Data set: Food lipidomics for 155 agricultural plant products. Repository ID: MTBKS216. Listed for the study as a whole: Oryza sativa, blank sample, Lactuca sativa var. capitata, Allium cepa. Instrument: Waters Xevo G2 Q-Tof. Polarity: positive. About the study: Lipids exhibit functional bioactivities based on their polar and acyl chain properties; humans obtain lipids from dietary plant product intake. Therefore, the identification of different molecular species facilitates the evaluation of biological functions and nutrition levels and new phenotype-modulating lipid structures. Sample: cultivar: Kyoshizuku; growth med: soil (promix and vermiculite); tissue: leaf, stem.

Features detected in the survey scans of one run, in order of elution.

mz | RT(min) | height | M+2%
896.667 | 6.00 | 6.4e2 | -
783.562 | 6.00 | 5.7e2 | -
977.756 | 6.04 | 1.5e3 | -
764.622 | 6.04 | 1.0e3 | -
611.482 | 6.04 | 9.2e2 | -
979.756 | 6.04 | 9.1e2 | -
907.528 | 6.04 | 7.3e2 | -
597.478 | 6.04 | 6.7e2 | -
760.599 | 6.04 | 6.2e2 | -
810.668 | 6.07 | 1.7e3 | -
796.653 | 6.07 | 1.2e3 | -
691.500 | 6.07 | 9.9e2 | -
395.370 | 6.07 | 5.5e2 | -
788.608 | 6.07 | 5.5e2 | -
879.025 | 6.07 | 5.2e2 | -
801.616 | 6.07 | 3.6e2 | -
871.297 | 6.10 | 1.5e3 | -
842.581 | 6.10 | 1.0e3 | -
874.439 | 6.10 | 6.8e2 | -
838.704 | 6.10 | 4.1e2 | -
716.501 | 6.10 | 3.5e2 | -
871.236 | 6.13 | 1.3e3 | -
759.573 | 6.13 | 5.8e2 | -
177.161 | 6.13 | 4.1e2 | -
816.630 | 6.16 | 1.0e3 | -
815.668 | 6.19 | 1.6e3 | -
797.659 | 6.19 | 1.5e3 | -
1029.784 | 6.19 | 6.8e2 | -
845.674 | 6.19 | 5.6e2 | -
884.708 | 6.24 | 1.7e3 | -
978.780 | 6.24 | 1.5e3 | -
710.468 | 6.24 | 1.5e3 | -
907.504 | 6.24 | 1.0e3 | -
571.447 | 6.24 | 8.6e2 | -
885.698 | 6.24 | 6.4e2 | -
978.758 | 6.24 | 6.0e2 | -
693.451 | 6.24 | 5.4e2 | -
930.635 | 6.24 | 3.4e2 | -
908.534 | 6.27 | 4.9e2 | -
536.438 | 6.30 | 7.8e2 | -
844.595 | 6.30 | 5.4e2 | -
670.636 | 6.30 | 5.1e2 | -
647.576 | 6.30 | 3.9e2 | -
142.122 | 6.30 | 3.5e2 | -
554.533 | 6.30 | 3.4e2 | -
778.550 | 6.34 | 8.6e2 | -
882.660 | 6.34 | 6.4e2 | -
929.620 | 6.34 | 6.3e2 | -
203.179 | 6.34 | 5.8e2 | -
586.590 | 6.36 | 1.5e3 | -
710.475 | 6.36 | 1.4e3 | -
875.598 | 6.36 | 1.2e3 | -
683.655 | 6.36 | 1.2e3 | -
689.489 | 6.36 | 1.0e3 | -
744.585 | 6.36 | 9.7e2 | -
716.524 | 6.36 | 5.0e2 | -
608.568 | 6.38 | 1.5e3 | -
784.553 | 6.38 | 7.3e2 | -
737.475 | 6.38 | 6.8e2 | -
1075.831 | 6.38 | 5.0e2 | -
155.118 | 6.38 | 3.8e2 | -
758.590 | 6.38 | 3.7e2 | -
886.750 | 6.38 | 3.4e2 | -
884.732 | 6.39 | 1.4e3 | -
1443.954 | 6.39 | 1.2e3 | -
759.557 | 6.39 | 6.0e2 | -
693.439 | 6.39 | 4.9e2 | -
889.511 | 6.39 | 3.8e2 | -
424.788 | 6.39 | 3.6e2 | -
1058.827 | 6.41 | 7.0e2 | -
842.601 | 6.41 | 6.0e2 | -
846.721 | 6.41 | 5.8e2 | -
183.149 | 6.41 | 5.8e2 | -
695.464 | 6.41 | 5.6e2 | -
427.374 | 6.41 | 5.0e2 | -
391.283 | 6.42 | 1.5e3 | -
786.601 | 6.42 | 9.6e2 | -
700.617 | 6.42 | 8.5e2 | -
791.472 | 6.42 | 6.5e2 | -
701.608 | 6.42 | 6.2e2 | -
785.574 | 6.42 | 5.9e2 | -
832.248 | 6.42 | 4.7e2 | -
889.535 | 6.42 | 4.2e2 | -
597.431 | 6.42 | 4.0e2 | -
551.421 | 6.44 | 1.2e3 | -
833.254 | 6.44 | 7.4e2 | -
910.726 | 6.44 | 6.1e2 | -
753.734 | 6.44 | 5.8e2 | -
1057.802 | 6.44 | 5.4e2 | -
1100.836 | 6.44 | 3.5e2 | -
427.390 | 6.44 | 3.4e2 | -
784.659 | 6.47 | 1.0e3 | -
491.478 | 6.47 | 5.7e2 | -
821.683 | 6.47 | 5.1e2 | -
177.165 | 6.47 | 4.9e2 | -
1465.925 | 6.47 | 4.6e2 | -
461.385 | 6.47 | 4.2e2 | -
535.430 | 6.48 | 1.7e3 | -
846.694 | 6.49 | 1.7e3 | -
536.429 | 6.49 | 9.9e2 | -
111.091 | 6.49 | 7.4e2 | -
581.480 | 6.49 | 6.0e2 | -
896.554 | 6.49 | 4.3e2 | -
847.710 | 6.51 | 1.0e3 | -
896.715 | 6.51 | 7.9e2 | -
582.470 | 6.51 | 6.1e2 | -
685.606 | 6.52 | 8.2e2 | -
713.501 | 6.52 | 8.1e2 | -
748.615 | 6.52 | 7.2e2 | -
907.514 | 6.52 | 4.9e2 | -
147.931 | 6.54 | 1.2e3 | -
779.544 | 6.54 | 7.2e2 | -
706.639 | 6.54 | 6.6e2 | -
782.563 | 6.54 | 6.4e2 | -
114.092 | 6.54 | 4.0e2 | -
391.287 | 6.55 | 1.6e3 | -
830.705 | 6.55 | 1.5e3 | -
784.573 | 6.55 | 1.4e3 | -
149.024 | 6.55 | 9.4e2 | -
766.620 | 6.55 | 7.5e2 | -
871.723 | 6.55 | 6.5e2 | -
825.695 | 6.55 | 4.5e2 | -
597.489 | 6.55 | 3.7e2 | -
714.514 | 6.57 | 1.1e3 | -
1436.965 | 6.57 | 8.4e2 | -
824.680 | 6.57 | 6.9e2 | -
689.509 | 6.57 | 6.4e2 | -
874.525 | 6.57 | 4.8e2 | -
652.658 | 6.57 | 4.1e2 | -
129.104 | 6.57 | 3.5e2 | -
1437.945 | 6.58 | 7.5e2 | -
1445.996 | 6.58 | 5.6e2 | -
1058.808 | 6.58 | 5.5e2 | -
1441.898 | 6.58 | 4.8e2 | -
155.119 | 6.58 | 4.3e2 | -
826.703 | 6.58 | 3.9e2 | -
726.702 | 6.60 | 1.4e3 | -
1461.952 | 6.60 | 1.3e3 | -
870.642 | 6.60 | 8.2e2 | -
896.701 | 6.60 | 6.7e2 | -
823.648 | 6.60 | 5.4e2 | -
714.504 | 6.61 | 1.1e3 | -
884.747 | 6.61 | 6.4e2 | -
573.485 | 6.61 | 4.2e2 | -
885.540 | 6.61 | 4.1e2 | -
844.683 | 6.61 | 4.0e2 | -
1438.987 | 6.61 | 3.8e2 | -
898.723 | 6.61 | 3.6e2 | -
188.958 | 6.62 | 1.0e3 | -
413.796 | 6.62 | 8.8e2 | -
128.106 | 6.62 | 7.6e2 | -
1032.809 | 6.62 | 6.0e2 | -
149.025 | 6.62 | 5.2e2 | -
696.465 | 6.62 | 3.5e2 | -
865.694 | 6.63 | 5.8e2 | -
1442.913 | 6.63 | 5.0e2 | -
1466.020 | 6.63 | 4.3e2 | -
551.430 | 6.63 | 4.0e2 | -
1438.003 | 6.63 | 4.0e2 | -
951.593 | 6.63 | 3.4e2 | -
1445.944 | 6.64 | 1.3e3 | -
757.555 | 6.64 | 1.0e3 | -
1465.977 | 6.64 | 7.7e2 | -
183.151 | 6.64 | 7.1e2 | -
885.745 | 6.64 | 6.4e2 | -
1076.840 | 6.64 | 5.1e2 | -
693.451 | 6.64 | 4.5e2 | -
842.614 | 6.65 | 7.1e2 | -
171.148 | 6.65 | 6.4e2 | -
1468.930 | 6.65 | 6.3e2 | -
125.109 | 6.65 | 4.7e2 | -
1467.939 | 6.65 | 4.2e2 | -
569.429 | 6.66 | 5.4e2 | -
598.485 | 6.66 | 3.7e2 | -
713.490 | 6.67 | 6.7e2 | -
716.539 | 6.67 | 5.6e2 | -
1447.958 | 6.67 | 5.1e2 | -
909.534 | 6.67 | 4.8e2 | -
825.703 | 6.67 | 4.0e2 | -
149.932 | 6.68 | 7.6e2 | -
709.673 | 6.68 | 7.3e2 | -
671.461 | 6.68 | 6.0e2 | -
739.689 | 6.69 | 1.3e3 | -
581.463 | 6.69 | 8.5e2 | -
861.753 | 6.70 | 1.1e3 | -
881.626 | 6.70 | 8.1e2 | -
892.547 | 6.70 | 7.3e2 | -
886.749 | 6.70 | 7.1e2 | 66
781.558 | 6.70 | 6.1e2 | -
912.762 | 6.72 | 5.6e2 | -
129.102 | 6.72 | 5.5e2 | -
575.508 | 6.72 | 5.3e2 | -
780.533 | 6.72 | 5.1e2 | -
784.548 | 6.72 | 5.0e2 | -
392.285 | 6.72 | 4.6e2 | -
568.414 | 6.72 | 4.0e2 | -
896.717 | 6.72 | 3.4e2 | -
884.718 | 6.72 | 1.3e3 | -
759.562 | 6.72 | 6.9e2 | -
716.512 | 6.72 | 3.7e2 | -
